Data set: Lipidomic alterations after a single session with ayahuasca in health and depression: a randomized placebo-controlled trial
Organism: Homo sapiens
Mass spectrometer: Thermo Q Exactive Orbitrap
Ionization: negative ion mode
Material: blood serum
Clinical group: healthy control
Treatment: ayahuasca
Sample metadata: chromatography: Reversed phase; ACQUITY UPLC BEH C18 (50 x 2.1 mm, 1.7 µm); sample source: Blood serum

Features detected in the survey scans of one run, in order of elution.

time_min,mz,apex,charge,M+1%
6.32,522.2387,8.0e4,-,-
6.32,508.8130,7.5e4,-,-
6.33,361.0120,9.8e4,-,-
6.34,465.2726,1.4e5,-,-
6.34,387.2026,9.3e4,-,-
6.34,216.9858,7.8e4,-,-
6.35,327.1808,9.9e4,-,-
6.35,448.8464,7.7e4,-,-
6.37,469.8853,1.2e5,-,-
6.37,209.0672,7.7e4,-,-
6.37,231.0873,7.3e4,-,-
6.38,129.0194,8.4e4,-,-
6.39,142.0121,8.4e4,-,-
6.40,636.3491,1.1e5,-,-
6.40,123.0564,7.8e4,-,-
6.40,327.2541,7.2e4,-,-
6.42,225.1495,7.4e4,-,-
6.43,148.9701,2.8e5,-,-
6.43,219.9991,9.1e4,-,-
6.43,391.3158,8.7e4,-,-
6.43,407.2649,7.7e4,-,-
6.43,165.0408,7.6e4,-,-
6.43,229.1079,7.4e4,-,-
6.44,141.0627,1.1e5,-,-
6.44,431.2287,7.8e4,-,-
6.44,291.0078,7.8e4,-,-
6.45,547.3115,9.6e4,-,-
6.45,171.0664,9.5e4,-,-
6.45,412.8740,8.1e4,-,-
6.47,355.9778,3.6e5,-,-
6.47,216.9889,1.5e5,-,-
6.47,331.1764,7.6e4,-,-
6.47,389.1819,7.5e4,-,-
6.48,217.0904,9.2e4,-,-
6.49,141.0114,2.6e5,-,-
6.49,146.9597,1.1e5,-,-
6.49,274.9621,9.0e4,-,-
6.49,372.8653,8.3e4,-,-
6.50,216.9166,1.3e5,-,-
6.50,449.2039,1.2e5,-,-
6.50,157.0505,1.0e5,-,-
6.50,213.1134,8.1e4,-,-
6.50,290.9059,7.7e4,-,-
6.51,146.9719,1.2e5,-,-
6.51,394.9812,1.0e5,-,-
6.53,194.9281,9.6e4,-,-
6.53,259.1552,8.5e4,-,-
6.53,345.1554,8.3e4,-,-
6.54,183.0047,8.7e4,-,-
6.54,230.0281,7.3e4,-,-
6.55,378.9849,8.9e4,-,-
6.55,139.0231,7.5e4,-,-
6.56,123.0564,8.7e4,-,-
6.56,213.0156,8.5e4,-,-
6.59,334.8967,2.0e5,-,-
6.59,169.0169,9.5e4,-,-
6.59,336.9520,9.0e4,-,-
6.59,189.0073,8.9e4,-,-
6.60,141.0115,2.5e5,-,-
6.60,140.9735,1.0e5,-,-
6.60,211.9314,7.3e4,-,-
6.61,223.7983,9.5e4,-,-
6.61,142.9098,7.3e4,-,-
6.61,361.1869,7.2e4,-,-
6.62,580.3623,1.4e5,-,-
6.62,131.0614,9.2e4,-,-
6.62,431.2288,8.2e4,-,-
6.64,465.3421,1.6e5,-,-
6.65,311.2955,2.9e5,-,-
6.65,157.9941,7.6e4,-,-
6.66,490.8728,8.3e4,-,-
6.66,137.0608,7.9e4,-,-
6.67,141.0117,2.5e5,-,-
6.67,415.2337,8.5e4,-,-
6.67,136.0165,7.9e4,-,-
6.67,251.1482,7.6e4,-,-
6.69,364.8891,4.4e5,-,-
6.69,255.9606,9.2e4,-,-
6.70,236.9531,1.1e5,-,-
6.71,364.9281,8.6e4,-,-
6.71,245.1032,8.4e4,-,-
6.72,433.9553,9.3e4,-,-
6.73,141.0115,2.6e5,-,-
6.73,125.9001,9.4e4,-,-
6.73,572.8050,7.7e4,-,-
6.75,430.8355,1.2e5,-,-
6.76,155.1077,9.7e4,-,-
6.76,569.2222,8.7e4,-,-
6.76,301.1657,7.8e4,-,-
6.77,283.1915,7.4e4,-,-
6.78,161.0455,1.0e5,-,-
6.78,127.0764,7.8e4,-,-
6.78,249.1497,7.2e4,-,-
6.81,209.9690,4.1e5,-,-
6.81,141.0611,1.3e5,-,-
6.81,378.9849,8.7e4,-,-
6.81,275.0264,8.1e4,-,-
6.82,344.9988,9.0e4,-,-
6.82,407.2653,8.1e4,-,-
6.82,343.1761,7.7e4,-,-
